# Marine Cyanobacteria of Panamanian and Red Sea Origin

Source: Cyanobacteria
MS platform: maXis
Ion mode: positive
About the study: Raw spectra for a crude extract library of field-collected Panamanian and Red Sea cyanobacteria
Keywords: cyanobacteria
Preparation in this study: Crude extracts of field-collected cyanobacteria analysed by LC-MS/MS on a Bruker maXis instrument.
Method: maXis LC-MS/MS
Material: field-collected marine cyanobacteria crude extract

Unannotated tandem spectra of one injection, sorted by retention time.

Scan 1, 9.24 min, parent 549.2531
ions = [
    (549.2471,100.0),
    (521.2558,28.4),
    (493.2576,28.0),
    (522.2536,26.6),
    (311.1922,16.8),
    (433.2015,12.1),
    (461.1943,8.5),
    (448.2265,7.6),
    (421.2348,6.9),
    (475.2445,6.8),
    (494.2560,6.8),
    (501.2283,6.3),
    (419.1880,6.1),
    (459.2221,6.0)
]

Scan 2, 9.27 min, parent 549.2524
ions = [
    (549.2501,100.0),
    (521.2534,22.8),
    (461.1911,13.8),
    (493.2601,12.8),
    (522.2512,11.2),
    (547.2341,10.4),
    (433.1994,9.6),
    (494.2619,8.8),
    (447.2160,8.4),
    (421.2364,7.9),
    (475.2202,7.2),
    (420.2259,7.1),
    (462.1998,5.8),
    (252.1391,5.2)
]

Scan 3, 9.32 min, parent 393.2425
ions = [
    (393.2380,100.0),
    (375.2947,22.9),
    (391.1651,22.1),
    (391.2068,14.6),
    (143.0789,11.4),
    (138.0193,10.2),
    (209.1313,9.2),
    (391.2841,9.0),
    (223.1732,7.7),
    (347.2563,7.6),
    (199.0207,7.5),
    (376.3055,6.8),
    (105.0672,6.6),
    (219.0956,6.0)
]

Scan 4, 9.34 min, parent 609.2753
ions = [
    (609.2700,100.0),
    (550.2523,16.3),
    (531.2410,15.6),
    (559.2306,11.3),
    (549.2477,9.6),
    (499.2112,9.3),
    (591.2568,9.1),
    (592.2668,8.2),
    (503.2449,8.1),
    (504.2440,5.9),
    (477.2280,5.9),
    (563.2668,5.8),
    (560.2300,5.8),
    (476.2172,5.7)
]

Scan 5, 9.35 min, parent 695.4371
ions = [
    (367.1936,100.0),
    (368.1972,33.0),
    (351.2252,11.7),
    (508.3046,9.4),
    (379.1679,9.3),
    (693.6137,9.0),
    (390.2049,8.9),
    (252.1379,8.2),
    (347.2467,7.9),
    (177.0943,7.6),
    (692.3362,7.5),
    (352.2380,7.2),
    (371.1967,6.6),
    (507.3196,6.2)
]

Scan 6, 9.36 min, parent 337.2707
ions = [
    (224.1277,100.0),
    (337.2666,48.2),
    (225.1308,15.0),
    (195.0892,8.3),
    (129.0733,5.3),
    (125.0961,5.0),
    (182.1290,4.8),
    (104.0213,4.7),
    (214.7805,4.7),
    (152.1083,3.6),
    (178.1255,3.4),
    (193.0907,3.1)
]

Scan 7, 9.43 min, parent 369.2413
ions = [
    (369.2392,100.0),
    (367.1971,30.5),
    (196.0458,13.1),
    (140.0156,12.7),
    (336.1953,10.5),
    (168.0070,8.9),
    (239.1208,8.1),
    (367.2672,8.1),
    (367.6881,8.0),
    (353.2354,7.7),
    (184.0383,7.4),
    (337.1932,5.3)
]

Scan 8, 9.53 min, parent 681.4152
ions = [
    (681.4130,100.0),
    (679.4161,44.8),
    (621.3855,11.4),
    (311.2910,9.2),
    (361.2137,7.7),
    (678.4982,6.7),
    (531.1450,6.0),
    (622.3922,5.6),
    (397.7739,5.4),
    (632.4540,5.4),
    (149.1005,5.3),
    (385.2292,5.2),
    (595.1880,5.2),
    (604.3785,5.1)
]

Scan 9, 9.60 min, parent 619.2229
ions = [
    (619.2193,100.0),
    (472.2224,43.3),
    (532.2142,27.0),
    (471.2182,24.9),
    (498.2018,24.6),
    (497.1931,20.8),
    (488.2144,19.8),
    (534.2228,14.8),
    (474.2407,14.4),
    (487.2077,14.4),
    (473.2265,13.2),
    (533.2163,13.1),
    (513.2186,12.9),
    (470.2032,12.6)
]

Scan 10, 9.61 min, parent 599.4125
ions = [
    (498.2066,100.0),
    (527.2062,91.2),
    (499.2091,79.2),
    (497.2019,39.8),
    (528.2117,37.8),
    (512.1854,35.3),
    (482.2176,28.1),
    (444.2201,26.6),
    (484.1886,26.3),
    (544.2153,24.1),
    (157.0996,23.8),
    (471.2174,23.6),
    (500.2134,22.3),
    (483.1796,20.6)
]

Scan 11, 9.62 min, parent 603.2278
ions = [
    (603.2235,100.0),
    (499.2113,49.3),
    (498.2034,39.3),
    (527.2090,37.8),
    (500.2153,18.8),
    (528.2109,18.3),
    (501.2245,12.6),
    (497.1959,10.5),
    (529.2205,9.3),
    (471.2206,8.4),
    (488.2208,7.5),
    (512.1769,6.9),
    (484.1857,5.8),
    (444.2291,5.7)
]

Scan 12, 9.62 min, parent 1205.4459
ions = [
    (603.2222,100.0),
    (604.2246,40.7),
    (605.2363,31.7),
    (606.2443,14.1),
    (527.1997,4.8),
    (1205.4402,4.7),
    (607.2404,3.6),
    (544.1952,2.5),
    (603.0431,2.5),
    (188.0353,2.5),
    (499.2047,2.4),
    (373.0086,2.3),
    (625.2592,2.2),
    (526.1879,2.2)
]

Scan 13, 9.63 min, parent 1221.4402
ions = [
    (603.2220,100.0),
    (619.2158,64.2),
    (604.2230,42.3),
    (620.2172,38.8),
    (621.2324,35.7),
    (605.2323,22.4),
    (1221.4443,15.6),
    (606.2413,13.1),
    (625.2032,12.1),
    (626.2092,11.9),
    (623.2465,8.3),
    (527.2169,6.8),
    (528.2159,6.2),
    (533.1978,5.8)
]

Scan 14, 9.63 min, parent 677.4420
ions = [
    (170.9787,100.0),
    (422.2575,70.5),
    (565.3224,69.0),
    (463.3077,68.3),
    (675.4628,58.5),
    (341.2689,43.0),
    (589.5202,43.0),
    (446.9179,42.3),
    (141.0663,41.6),
    (292.1858,40.9),
    (246.9991,40.2),
    (551.3359,40.2),
    (558.7294,40.2),
    (126.0935,36.6)
]

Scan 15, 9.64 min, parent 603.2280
ions = [
    (603.2224,100.0),
    (498.2024,60.6),
    (499.2100,48.5),
    (527.2060,47.3),
    (500.2159,29.4),
    (528.2092,17.3),
    (484.1854,15.9),
    (529.2202,15.2),
    (497.1983,13.5),
    (501.2242,12.5),
    (488.2159,9.0),
    (482.2062,8.9),
    (516.2137,7.8),
    (489.2232,7.5)
]

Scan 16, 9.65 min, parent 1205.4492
ions = [
    (603.2221,100.0),
    (604.2250,31.4),
    (605.2308,27.3),
    (606.2423,5.8),
    (609.2624,5.1),
    (607.2323,4.6),
    (1205.4436,4.1),
    (605.3011,3.4),
    (527.2044,3.3),
    (498.1967,2.8),
    (551.2794,2.3),
    (517.4653,2.1),
    (499.2047,1.9),
    (529.2382,1.8)
]

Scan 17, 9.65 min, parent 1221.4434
ions = [
    (603.2230,100.0),
    (619.2137,82.7),
    (604.2242,52.7),
    (620.2191,27.7),
    (621.2286,27.6),
    (605.2312,24.0),
    (623.2791,17.7),
    (622.2291,10.3),
    (606.2399,9.2),
    (1221.4253,8.5),
    (624.2705,6.6),
    (603.3112,5.9),
    (532.2091,4.6),
    (627.2199,4.6)
]

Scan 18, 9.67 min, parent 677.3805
ions = [
    (677.3711,100.0),
    (621.3970,36.3),
    (289.1915,25.2),
    (563.4966,24.8),
    (431.1852,22.5),
    (592.9000,22.5),
    (223.9969,21.9),
    (565.3143,21.9),
    (124.9957,21.6),
    (400.2329,20.6),
    (603.3770,20.3),
    (267.1302,19.6),
    (657.5128,19.6),
    (130.0511,19.3)
]

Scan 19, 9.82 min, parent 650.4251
ions = [
    (335.2191,100.0),
    (336.2217,41.7),
    (634.4139,15.0),
    (543.2644,13.5),
    (339.2827,8.6),
    (648.4508,8.4),
    (340.2884,7.4),
    (121.0669,7.2),
    (647.9595,7.2),
    (395.1442,6.7),
    (437.2249,6.5),
    (633.4150,6.2),
    (149.0928,6.0),
    (199.1384,6.0)
]

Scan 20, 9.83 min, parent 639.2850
ions = [
    (639.2816,100.0),
    (538.2588,34.8),
    (521.2553,27.0),
    (494.2675,24.6),
    (451.2069,23.5),
    (565.2463,22.1),
    (539.2593,17.2),
    (466.2359,15.8),
    (566.2499,15.6),
    (465.2335,15.2),
    (503.2461,14.8),
    (493.2642,13.8),
    (492.2151,11.4),
    (323.1632,11.0)
]

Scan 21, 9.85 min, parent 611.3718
ions = [
    (611.3651,100.0),
    (419.2760,58.1),
    (499.2420,50.0),
    (567.2934,29.0),
    (500.2463,24.4),
    (420.2857,23.4),
    (609.2750,19.2),
    (568.2972,14.4),
    (504.2525,12.3),
    (357.2402,9.5),
    (535.2638,9.3),
    (493.2225,8.4),
    (503.2582,8.1),
    (349.8979,7.5)
]

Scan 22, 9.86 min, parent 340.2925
ions = [
    (340.2924,100.0),
    (338.2210,20.7),
    (126.0321,18.8)
]

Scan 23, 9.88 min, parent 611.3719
ions = [
    (611.3653,100.0),
    (419.2755,76.8),
    (499.2421,63.3),
    (567.2950,31.8),
    (500.2461,21.1),
    (465.2213,18.0),
    (609.2636,16.0),
    (596.2754,15.3),
    (568.2969,13.2),
    (420.2845,11.6),
    (535.2760,11.4),
    (491.2019,11.1),
    (481.2346,10.9),
    (421.2741,8.8)
]

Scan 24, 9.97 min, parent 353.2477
ions = [
    (353.2451,100.0),
    (351.2833,17.6),
    (331.3010,9.8),
    (295.2502,7.7),
    (332.3055,6.6),
    (313.2918,4.7),
    (351.1791,4.2)
]

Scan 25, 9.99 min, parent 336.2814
ions = [
    (334.2410,100.0),
    (336.2769,90.5),
    (204.1145,72.6),
    (255.0768,63.1),
    (237.1458,56.0)
]

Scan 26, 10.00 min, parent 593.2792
ions = [
    (593.2719,100.0),
    (591.2574,93.7),
    (533.2555,57.5),
    (590.2465,22.7),
    (590.3681,14.8),
    (460.2202,11.6),
    (534.2524,10.9),
    (486.2379,10.5),
    (504.2050,9.1),
    (478.2689,9.0),
    (532.2419,8.4),
    (487.2549,8.0),
    (166.0915,7.7),
    (505.2299,7.5)
]

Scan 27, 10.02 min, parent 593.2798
ions = [
    (593.2748,100.0),
    (533.2516,24.5),
    (591.2552,23.1),
    (590.2520,11.3),
    (534.2503,10.9),
    (505.2236,10.8),
    (590.3684,10.4),
    (591.3517,9.2),
    (487.2399,8.5),
    (473.2380,8.4),
    (124.9990,6.3),
    (531.2331,6.3),
    (461.2315,6.1),
    (433.2428,5.9)
]

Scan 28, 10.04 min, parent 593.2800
ions = [
    (593.2760,100.0),
    (533.2551,48.8),
    (534.2625,20.7),
    (591.2517,17.1),
    (460.2198,16.6),
    (591.3785,16.1),
    (590.3629,15.8),
    (461.2314,10.7),
    (447.2106,10.0),
    (505.2203,9.4),
    (590.2485,9.4),
    (476.2514,8.3),
    (486.2385,7.6),
    (519.2644,7.0)
]

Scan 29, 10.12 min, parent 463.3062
ions = [
    (463.3038,100.0),
    (148.1159,9.0),
    (365.3130,8.9),
    (461.3613,8.5),
    (339.7167,8.1),
    (461.3033,8.1),
    (322.2496,8.0),
    (461.2602,8.0),
    (167.0552,7.6),
    (277.2406,7.6),
    (422.3011,7.6),
    (391.2579,7.2)
]

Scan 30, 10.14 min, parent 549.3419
ions = [
    (549.3380,100.0),
    (377.1919,11.4),
    (521.2992,11.1),
    (521.2508,10.3),
    (547.3836,9.5),
    (546.3033,9.5),
    (461.2269,9.0),
    (546.3704,8.9),
    (520.2432,8.7),
    (489.3181,8.0),
    (307.0944,7.4),
    (449.2680,7.2),
    (447.2146,7.1),
    (330.3180,7.0)
]
